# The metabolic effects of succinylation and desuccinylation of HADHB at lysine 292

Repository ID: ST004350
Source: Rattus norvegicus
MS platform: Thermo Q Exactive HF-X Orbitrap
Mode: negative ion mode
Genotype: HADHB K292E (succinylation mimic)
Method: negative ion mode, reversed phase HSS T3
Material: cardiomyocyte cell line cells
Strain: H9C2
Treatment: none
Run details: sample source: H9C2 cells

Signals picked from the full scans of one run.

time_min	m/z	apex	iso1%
0.16	119.043	4.3e5	-
0.20	109.040	1.9e6	-
0.20	113.034	1.5e6	-
0.20	106.040	1.2e6	-
0.20	85.003	1.1e6	-
0.20	92.024	8.2e5	-
0.20	136.051	5.9e5	-
0.26	99.027	4.2e5	-
0.28	91.029	3.8e5	-
0.30	102.027	9.9e5	-
0.36	129.029	4.2e5	-
0.38	89.030	3.5e5	-
0.39	86.024	1.3e6	-
0.40	97.040	9.1e5	-
0.43	89.017	3.9e5	-
0.44	187.000	3.6e5	-
0.46	175.024	3.7e5	-
0.50	89.995	1.1e6	-
0.50	140.045	4.3e5	-
0.50	280.982	3.5e5	-
0.51	576.908	5.9e5	-
0.51	90.019	5.3e5	-
0.51	91.003	4.3e5	-
0.56	164.835	8.8e5	-
0.56	201.956	5.9e5	-
0.56	214.936	5.7e5	-
0.58	176.980	3.5e6	15
0.58	238.980	1.4e6	-
0.58	178.960	9.0e5	-
0.58	374.986	8.7e5	-
0.58	171.014	5.2e5	-
0.59	184.885	1.1e6	-
0.60	178.972	5.0e6	-
0.60	314.979	2.0e6	-
0.61	171.027	3.5e6	-
0.61	611.039	2.0e6	-
0.61	772.998	1.8e6	-
0.61	143.990	1.5e6	-
0.61	157.011	1.3e6	-
0.61	560.988	1.2e6	-
0.61	169.011	6.7e5	-
0.63	365.030	5.0e6	-
0.63	362.980	3.9e6	-
0.63	444.983	2.8e6	-
0.63	526.988	2.5e6	-
0.63	608.993	1.7e6	-
0.63	367.030	1.3e6	-
0.64	529.039	2.9e6	-
0.64	285.026	1.1e6	-
0.65	920.044	4.6e6	-
0.65	291.007	3.1e6	-
0.65	238.994	2.7e6	-
0.65	76.255	2.6e6	-
0.65	96.755	2.4e6	-
0.65	455.014	2.1e6	-
0.65	209.003	1.9e6	-
0.65	76.257	1.5e6	-
0.65	82.002	1.2e6	-
0.65	137.757	1.1e6	-
0.65	284.029	1.1e6	-
0.66	127.995	3.3e6	-
0.66	373.009	3.3e6	-
0.66	145.097	2.0e6	-
0.71	438.722	2.7e6	-
0.71	532.696	2.6e6	-
0.73	368.776	3.4e6	-
0.73	380.741	3.3e6	-
0.73	356.777	3.0e6	-
0.73	366.758	3.0e6	-
0.73	369.748	2.8e6	-
0.73	522.683	2.3e6	-
0.73	429.728	2.2e6	-
0.73	308.801	1.3e6	-
0.74	308.818	5.1e6	-
0.74	156.877	4.4e6	-
0.74	428.705	4.3e6	-
0.74	168.857	4.1e6	-
0.74	493.654	3.9e6	-
0.74	228.812	3.9e6	-
0.74	112.895	3.9e6	-
0.74	296.838	3.8e6	-
0.74	166.860	3.7e6	-
0.74	427.706	3.6e6	-
0.74	574.563	3.5e6	-
0.74	513.649	3.4e6	-
0.74	370.749	3.2e6	-
0.74	812.395	3.0e6	-
0.74	603.584	2.8e6	-
0.74	517.640	2.5e6	-
0.74	346.727	2.4e6	-
0.74	630.563	2.4e6	-
0.74	456.686	2.3e6	-
0.74	483.671	2.2e6	-
0.74	170.854	2.0e6	-
0.74	455.688	2.0e6	-
0.74	662.540	1.9e6	-
0.74	572.609	1.9e6	-
0.74	161.993	1.3e6	-
0.75	368.752	4.5e6	-
0.75	544.625	4.4e6	-
0.75	176.009	4.4e6	-
0.75	238.094	4.3e6	-
0.75	588.613	4.0e6	-
0.75	274.793	3.9e6	-
0.75	288.769	3.8e6	-
0.75	410.966	3.8e6	-
0.75	340.735	3.7e6	-
0.75	462.643	3.7e6	-
0.75	399.726	3.6e6	-
0.75	518.602	3.3e6	-
0.75	332.749	3.1e6	-
0.75	367.752	3.0e6	-
0.75	581.591	2.6e6	-
0.75	820.446	2.4e6	-
0.75	516.643	2.2e6	-
0.75	456.654	2.2e6	-
0.76	458.652	5.0e6	-
0.76	398.729	5.0e6	-
0.76	450.759	5.0e6	-
0.76	397.730	4.9e6	-
0.76	620.544	4.9e6	-
0.76	402.688	4.9e6	-
0.76	225.985	4.4e6	-
0.76	792.424	4.2e6	-
0.76	346.773	4.1e6	-
0.76	514.648	3.8e6	-
0.76	412.964	3.7e6	-
0.76	618.550	3.6e6	-
0.76	404.732	3.6e6	-
0.76	396.732	3.4e6	-
0.76	344.778	3.3e6	-
0.76	286.819	3.3e6	-
0.76	498.640	3.3e6	-
0.76	796.415	3.2e6	-
0.76	810.398	3.2e6	-
0.76	522.638	3.2e6	-
0.76	564.630	3.1e6	-
0.76	206.001	3.1e6	-
0.76	556.596	3.1e6	-
0.76	288.816	3.0e6	-
0.76	515.642	3.0e6	-
0.76	573.603	2.9e6	-
0.76	398.695	2.8e6	-
0.76	566.582	2.8e6	-
0.76	174.088	2.8e6	-
0.76	355.004	2.6e6	-
0.76	520.650	2.6e6	-
0.76	488.666	2.6e6	-
0.76	283.944	2.5e6	-
0.76	189.988	2.3e6	-
0.76	580.553	2.1e6	-
0.76	168.043	2.1e6	-
0.76	400.723	2.0e6	-
0.76	168.027	1.9e6	-
0.76	468.923	1.8e6	-
0.76	457.683	1.6e6	-
0.76	424.715	1.5e6	-
0.76	357.838	1.3e6	-
0.77	586.611	5.1e6	-
0.77	506.624	5.0e6	-
0.77	466.700	4.7e6	-
0.77	542.630	4.0e6	-
0.77	102.055	3.9e6	-
0.77	444.721	3.3e6	-
0.77	502.678	3.2e6	-
0.77	216.881	3.2e6	-
0.77	402.737	2.9e6	-
0.77	498.676	2.9e6	-
0.77	516.605	2.8e6	-
0.77	390.710	2.8e6	-
0.77	334.795	2.5e6	-
0.77	487.661	2.5e6	-
0.77	119.946	2.5e6	-
0.77	348.771	2.1e6	-
0.77	562.636	2.0e6	-
0.77	92.938	2.0e6	-
0.77	297.882	2.0e6	-
0.77	604.580	1.9e6	-
0.77	154.061	1.9e6	-
0.77	299.879	1.9e6	-
0.77	520.605	1.9e6	-
0.77	462.689	1.3e6	-
0.77	528.883	1.1e6	-
0.79	386.015	4.2e6	-
0.79	508.668	4.0e6	-
0.79	274.985	3.8e6	-
0.79	448.760	3.6e6	-
0.79	450.711	3.0e6	-
0.79	497.679	2.9e6	-
0.79	590.654	2.5e6	-
0.79	399.752	2.2e6	-
0.79	464.689	1.8e6	-
0.79	445.973	1.7e6	-
0.79	622.541	1.7e6	-
0.79	588.664	1.5e6	-
0.80	187.990	3.6e6	-
0.80	180.066	2.8e6	-
0.80	414.734	2.7e6	-
0.80	524.664	2.2e6	-
0.80	332.945	2.0e6	-
